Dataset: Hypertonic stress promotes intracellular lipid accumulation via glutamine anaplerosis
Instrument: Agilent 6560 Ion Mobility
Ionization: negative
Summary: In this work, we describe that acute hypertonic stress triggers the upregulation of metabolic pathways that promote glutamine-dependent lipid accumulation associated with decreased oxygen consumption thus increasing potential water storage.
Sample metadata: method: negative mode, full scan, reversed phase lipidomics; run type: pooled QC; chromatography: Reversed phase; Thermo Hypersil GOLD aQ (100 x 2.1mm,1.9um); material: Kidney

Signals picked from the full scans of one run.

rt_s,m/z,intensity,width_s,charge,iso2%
66,251.078,1.0e5,7,1,-
66,266.089,9.7e4,7,-,-
66,282.084,7.6e4,7,1,-
66,150.042,3.7e4,7,-,-
67,241.083,3.1e5,7,1,-
67,267.076,8.7e4,7,1,7
67,243.062,8.3e4,7,1,-
67,135.031,3.3e4,8,-,-
68,180.066,3.8e4,8,1,-
69,164.071,7.9e4,7,1,-
70,203.083,3.9e4,8,1,-
72,214.145,2.6e4,7,1,-
73,187.098,2.9e4,8,1,-
73,187.042,2.5e4,7,-,-
74,228.160,2.8e4,7,-,-
75,235.170,5.8e4,7,1,-
76,297.170,2.7e4,7,1,-
77,242.176,1.9e5,7,1,-
80,353.233,4.3e4,9,1,-
84,374.245,3.6e4,8,1,-
85,333.207,3.6e4,9,1,-
89,329.046,5.2e4,6,1,12
89,309.170,3.0e4,8,1,-
90,293.175,2.2e5,8,1,-
90,236.105,1.4e5,8,1,-
90,221.154,6.2e4,8,1,-
92,195.139,2.9e4,10,1,-
201,265.147,2.9e4,18,1,-
203,297.153,4.3e4,19,1,11
222,522.328,3.6e4,12,-,-
224,248.972,9.3e4,82,-,-
226,311.168,2.2e5,14,1,6
229,498.262,6.3e4,15,1,-
229,319.227,5.4e4,18,1,-
230,772.503,4.7e4,10,1,21
233,780.562,3.3e4,11,1,24
235,112.985,2.3e5,21,1,-
236,506.336,2.5e7,17,1,8
236,460.328,2.0e6,14,1,5
236,921.662,3.3e5,12,1,16
236,523.323,1.8e5,14,1,7
237,496.304,8.6e4,17,1,40
237,967.667,6.8e4,12,1,19
238,574.320,6.4e4,18,1,-
239,512.299,7.9e4,11,1,8
239,619.288,4.0e4,16,1,-
244,999.648,3.6e4,17,1,21
246,786.518,2.6e4,12,1,19
247,474.262,3.9e4,16,1,-
249,612.329,7.2e4,11,1,-
251,325.184,2.3e5,15,1,7
252,293.179,4.2e4,10,1,-
254,538.314,4.2e5,18,1,6
254,478.293,7.2e4,16,1,-
255,524.278,5.0e5,16,1,-
255,450.262,1.6e5,22,1,-
256,135.031,3.7e4,21,-,-
256,595.288,2.6e4,19,1,-
258,588.330,1.4e5,19,1,-
263,520.348,3.1e4,12,1,-
264,498.319,3.0e4,10,1,-
265,500.278,1.0e6,17,1,5
268,564.330,8.7e4,18,1,-
268,614.345,4.7e4,21,1,-
274,526.295,2.3e5,21,1,7
275,621.304,7.4e4,12,1,-
275,524.334,3.2e4,14,-,-
276,476.277,5.7e4,27,1,-
280,339.199,1.5e5,15,1,7
283,483.272,3.2e4,11,1,-
284,597.303,6.4e4,12,1,9
289,590.345,8.2e4,11,1,8
290,522.283,5.3e4,17,-,-
293,509.288,9.9e4,11,1,7
295,534.364,1.6e5,11,1,7
295,616.361,3.3e4,21,1,16
299,1061.676,4.3e4,8,1,19
300,540.330,2.4e6,9,1,5
300,480.309,3.1e5,10,1,6
300,1035.660,6.6e4,7,1,19
304,473.282,1.7e5,9,1,7
306,1068.720,2.9e4,8,1,15
307,489.277,7.6e4,10,1,9
307,594.340,2.9e4,11,1,-
309,452.278,3.3e5,10,1,4
310,573.390,3.3e6,9,1,6
310,513.368,3.0e5,9,1,5
310,572.383,1.9e5,10,-,-
310,502.293,1.7e5,22,1,-
310,1101.779,9.2e4,7,1,20
311,1094.735,1.1e5,8,1,20
312,566.346,2.1e6,11,1,6
312,506.326,2.3e5,12,1,5
312,1087.692,3.7e4,9,1,24
315,528.309,1.7e5,21,1,-
317,1006.683,3.5e4,17,1,18
319,485.338,8.1e5,9,1,5
319,484.331,5.2e4,10,-,-
321,478.294,1.2e6,10,1,-
321,964.637,2.5e4,8,1,18
